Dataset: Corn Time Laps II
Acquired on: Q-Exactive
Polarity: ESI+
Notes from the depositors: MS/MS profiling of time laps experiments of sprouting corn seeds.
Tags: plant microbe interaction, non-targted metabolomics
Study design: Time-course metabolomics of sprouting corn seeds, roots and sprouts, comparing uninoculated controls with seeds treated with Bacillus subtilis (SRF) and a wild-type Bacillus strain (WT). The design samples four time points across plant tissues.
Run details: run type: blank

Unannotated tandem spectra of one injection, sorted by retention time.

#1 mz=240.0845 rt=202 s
#m/z  I
87.0441  75
158.0813  32
172.0967  100
240.0836  20

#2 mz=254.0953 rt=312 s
#m/z  I
86.0600  3
87.0441  60
101.0596  8
172.0969  100
186.1123  10
194.0789  6

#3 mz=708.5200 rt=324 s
#m/z  I
327.0788  11
383.1403  26
439.2035  52
495.2663  100
551.3273  55
579.5242  9
607.3915  58
663.4537  43

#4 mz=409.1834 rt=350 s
#m/z  I
89.0420  6
116.0528  68
128.1434  3
172.1155  100
204.0877  23

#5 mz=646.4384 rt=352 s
#m/z  I
162.9171  7
216.1373  7
225.1118  8
257.1014  11
262.1467  7
280.1545  11
285.1329  9
400.2027  5
448.2625  6
474.2776  8
586.4059  9
646.4305  100

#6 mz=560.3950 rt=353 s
#m/z  I
107.0492  1
135.0805  5
153.0912  12
161.8397  1
163.1118  2
179.1427  1
181.0861  7
181.1235  1
190.1226  6
199.0966  31
208.1348  3
213.0764  4
236.1283  6
241.1073  2
245.1431  1
254.1386  11
276.1227  2
305.1711  4
307.6966  1
311.2209  2
388.2466  12
448.2656  7
479.6826  1
500.3716  16
560.3925  100

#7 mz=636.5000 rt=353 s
#m/z  I
87.0440  26
104.0909  5
146.9588  5
167.9091  5
244.1680  9
262.1807  21
289.1906  66
290.1746  10
317.1862  75
335.1963  100
346.3580  5
393.3304  6
406.4726  6
543.8773  6

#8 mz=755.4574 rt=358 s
#m/z  I
124.9376  6
156.9639  23
196.9948  8
325.2112  27
419.1935  2
453.2382  15
475.2195  26
600.5110  2
755.4603  100

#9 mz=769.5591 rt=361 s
#m/z  I
195.0026  5
242.1540  13
243.1390  4
260.1647  25
261.1485  3
270.1487  17
288.1579  34
298.1418  5
306.1694  32
316.1539  14
334.1646  100
352.1756  67
408.2386  34

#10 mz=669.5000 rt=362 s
#m/z  I
115.0180  4
160.0427  4
164.8271  4
202.1225  10
208.1331  31
220.1340  9
230.1185  5
248.1292  26
250.1438  55
266.1382  7
294.1329  100
312.1424  32
350.1957  20
620.4977  6

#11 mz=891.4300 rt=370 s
#m/z  I
77.9291  5
156.9628  6
235.9220  6
325.2117  10
376.9531  5
431.9921  5
453.2374  7
475.2205  12
755.4589  100

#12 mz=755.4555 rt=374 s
#m/z  I
124.9376  7
156.9636  22
196.9950  6
225.0897  1
325.2107  27
453.2383  17
466.4615  1
475.2201  27
585.2781  1
600.5090  4
755.4607  100

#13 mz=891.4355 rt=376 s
#m/z  I
156.9632  6
260.8717  5
325.2115  11
475.2204  17
563.3757  6
755.4595  100

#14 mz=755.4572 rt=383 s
#m/z  I
124.9373  7
140.0724  1
156.9638  21
196.9950  6
325.2112  28
419.1915  2
453.2378  16
475.2195  26
600.5045  2
755.4596  100

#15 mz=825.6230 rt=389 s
#m/z  I
97.9652  4
164.0422  5
242.1537  20
243.1384  7
260.1639  10
270.1484  25
288.1596  32
306.1679  22
316.1540  8
334.1644  72
352.1756  100
352.2158  8
491.8678  4
595.0079  4
757.4667  9

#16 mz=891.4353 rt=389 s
#m/z  I
156.9645  8
325.2108  18
348.4154  3
453.2380  7
475.2199  16
755.4604  100
863.5882  4

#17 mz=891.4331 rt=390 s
#m/z  I
142.8295  4
156.9640  8
196.9952  4
325.2108  15
453.2359  6
475.2199  22
696.4941  5
755.4592  100

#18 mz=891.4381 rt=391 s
#m/z  I
107.0472  5
115.8995  5
156.9640  10
301.0555  6
325.2100  9
453.2352  7
475.2199  21
618.6832  5
627.9446  5
712.4149  5
755.4617  100

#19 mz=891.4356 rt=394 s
#m/z  I
92.0613  4
123.1469  4
156.9636  10
179.9033  4
228.9348  4
325.2108  17
330.7469  4
367.9557  5
413.2809  5
453.2403  10
475.2183  23
755.4617  100
821.1043  5

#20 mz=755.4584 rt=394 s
#m/z  I
83.8972  1
124.9373  7
156.9638  21
196.9949  7
217.7600  1
225.0661  1
299.0784  1
316.1744  1
325.2110  25
325.6872  1
388.7393  1
419.1954  1
453.2402  15
475.2186  26
569.5472  1
600.5077  1
657.9252  1
711.1359  1
755.4596  100

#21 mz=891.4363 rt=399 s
#m/z  I
156.9641  21
160.1680  6
224.7922  5
325.2120  20
341.9103  6
406.7219  5
453.2348  7
475.2144  8
476.3731  5
528.9975  5
615.0083  5
755.4606  100
778.3707  6
853.7589  6

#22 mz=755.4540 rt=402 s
#m/z  I
124.9377  4
145.0795  2
156.9641  18
174.8969  2
196.9952  5
325.2117  27
400.7070  2
419.1917  4
426.1458  3
453.2364  14
475.2199  29
600.5067  6
755.4612  100

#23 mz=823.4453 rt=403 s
#m/z  I
156.9637  13
279.1750  3
325.2121  19
453.2385  14
474.3943  3
475.2197  23
734.8675  4
755.4587  100

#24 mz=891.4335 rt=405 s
#m/z  I
156.9633  18
211.8213  4
323.8555  4
325.2102  15
342.3218  5
453.2311  5
475.2184  20
497.1898  4
566.9783  5
629.1605  5
755.4590  100
755.5853  5
795.1838  5

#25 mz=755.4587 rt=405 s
#m/z  I
107.9459  1
124.9375  5
156.9639  16
196.9955  6
325.2111  22
426.0233  1
453.2378  14
475.2194  24
496.0092  1
739.4390  1
755.4599  100

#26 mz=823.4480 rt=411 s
#m/z  I
156.9636  14
325.2099  18
453.2387  11
475.2198  16
755.3351  5
755.4610  100

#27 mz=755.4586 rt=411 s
#m/z  I
124.9377  7
156.9639  17
196.9957  9
325.2113  22
453.2384  11
475.2196  23
600.5066  2
755.4604  100

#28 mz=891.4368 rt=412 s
#m/z  I
125.8871  4
156.9637  4
182.1629  3
301.3158  3
325.2122  13
382.0515  3
453.2348  4
475.2182  14
755.4600  100
836.3079  4

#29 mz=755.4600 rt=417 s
#m/z  I
124.9374  7
156.9638  23
170.8084  1
174.1916  1
196.9950  7
214.8889  1
292.8483  1
325.2110  34
453.2379  17
475.2193  28
686.9636  1
706.3730  1
755.4604  100

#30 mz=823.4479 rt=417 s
#m/z  I
156.9634  17
196.9946  4
325.2111  16
453.2380  11
475.2174  18
755.4604  100

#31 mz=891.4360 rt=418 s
#m/z  I
97.9422  3
124.9378  5
156.9637  7
171.1248  3
325.2131  15
383.2918  4
453.2389  7
474.7912  4
475.2190  17
533.3950  4
555.4673  4
755.4603  100

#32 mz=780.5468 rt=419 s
#m/z  I
81.0700  4
86.0966  27
107.9521  3
146.9816  33
171.1388  4
184.0735  100
246.2210  4
309.3784  3
378.1901  4
391.2609  4
597.4861  25
647.9560  4
668.8195  4
721.4777  14
780.5530  18

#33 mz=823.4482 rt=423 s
#m/z  I
124.9372  4
156.9637  17
325.2097  24
453.2364  7
475.2191  24
755.4589  100

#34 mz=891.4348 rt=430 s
#m/z  I
156.9635  6
325.2119  14
327.2659  4
352.1344  4
418.7941  4
424.1762  4
475.2185  17
755.4619  100

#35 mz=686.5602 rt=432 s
#m/z  I
123.0802  3
142.8305  3
151.0754  28
155.0700  3
169.0500  32
169.0861  6
179.0699  6
195.0655  33
197.0809  25
197.0972  3
223.0602  23
226.2783  4
241.0707  100
297.1325  21
315.1414  4
603.5720  4

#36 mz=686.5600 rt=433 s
#m/z  I
141.0546  5
144.0691  3
151.0750  21
167.0699  5
169.0494  34
169.0856  5
179.0705  7
195.0651  31
197.0812  26
209.8638  3
223.0607  24
240.2873  3
241.0708  100
259.0796  4
297.1324  15
315.1434  7
343.4125  3
363.4098  4
380.4636  4
537.2735  4
623.5743  3

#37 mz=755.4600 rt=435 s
#m/z  I
87.9071  1
124.9377  8
156.9639  21
196.9947  7
325.2110  32
325.2467  2
326.0054  1
415.7487  1
453.2389  16
475.2195  29
755.4595  100

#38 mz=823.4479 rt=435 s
#m/z  I
124.9372  3
156.9639  13
325.2109  23
453.2349  12
475.2221  19
755.3337  4
755.4609  100

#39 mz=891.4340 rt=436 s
#m/z  I
124.9374  4
156.9637  15
325.2109  8
325.3170  5
453.2407  15
475.2198  15
686.2669  4
755.4606  100

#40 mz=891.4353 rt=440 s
#m/z  I
76.0834  4
106.1175  4
156.9635  6
171.1456  4
224.1194  4
325.2107  18
453.2396  6
475.2169  19
502.1705  4
517.0867  4
533.7213  4
755.3340  6
755.4602  100
764.2628  5

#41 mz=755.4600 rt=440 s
#m/z  I
124.9376  4
156.9638  19
157.8429  1
196.9953  5
251.2938  1
325.2111  24
386.3936  1
419.1936  2
453.2361  11
475.2191  23
600.5085  2
755.4600  100

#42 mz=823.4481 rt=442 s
#m/z  I
156.9643  11
325.2109  16
453.2383  5
475.2181  17
755.4605  100

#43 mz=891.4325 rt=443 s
#m/z  I
109.9678  4
130.1751  3
156.9643  6
171.1117  4
247.9183  4
325.0204  4
325.2105  16
378.0997  4
392.7533  4
453.2386  9
475.2179  17
623.6401  5
755.4598  100

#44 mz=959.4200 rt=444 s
#m/z  I
88.1195  5
140.9353  5
202.1451  6
249.7796  6
325.2108  13
338.1240  6
457.9669  7
463.4825  6
475.2163  13
499.8169  7
515.0377  6
755.4607  100

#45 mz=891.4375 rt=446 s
#m/z  I
120.9033  3
156.9640  8
291.2524  3
325.2113  29
452.4937  4
453.2348  8
466.7007  5
475.2179  15
613.2065  5
743.7489  4
755.4606  100

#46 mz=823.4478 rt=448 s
#m/z  I
156.9639  6
196.9944  4
325.2119  13
453.2369  9
475.2190  22
755.4599  100
755.5955  4

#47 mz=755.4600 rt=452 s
#m/z  I
94.8650  1
124.9377  5
135.0862  1
156.9638  17
196.9957  3
325.2115  25
419.1969  1
436.3247  1
453.2373  15
475.2197  27
600.5143  1
755.4600  100

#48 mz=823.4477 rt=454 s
#m/z  I
156.9635  13
325.2122  18
453.2373  13
475.2189  24
575.1874  3
736.5182  4
755.4599  100

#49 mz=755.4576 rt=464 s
#m/z  I
89.1044  4
102.0833  4
156.9634  20
163.0956  5
184.0727  9
325.2108  23
341.8955  4
453.2358  7
475.2195  20
480.9257  5
521.0897  5
605.2752  5
611.4996  5
624.6261  5
643.4427  5
755.4610  100

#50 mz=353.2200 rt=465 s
#m/z  I
124.0871  13
148.0869  18
230.1401  100

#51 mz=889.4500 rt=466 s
#m/z  I
226.9395  9
313.2726  10
314.9568  4
333.1512  16
335.1664  100
353.1764  5
415.1303  4
465.1697  4
471.1601  26
476.5110  3
575.5036  6
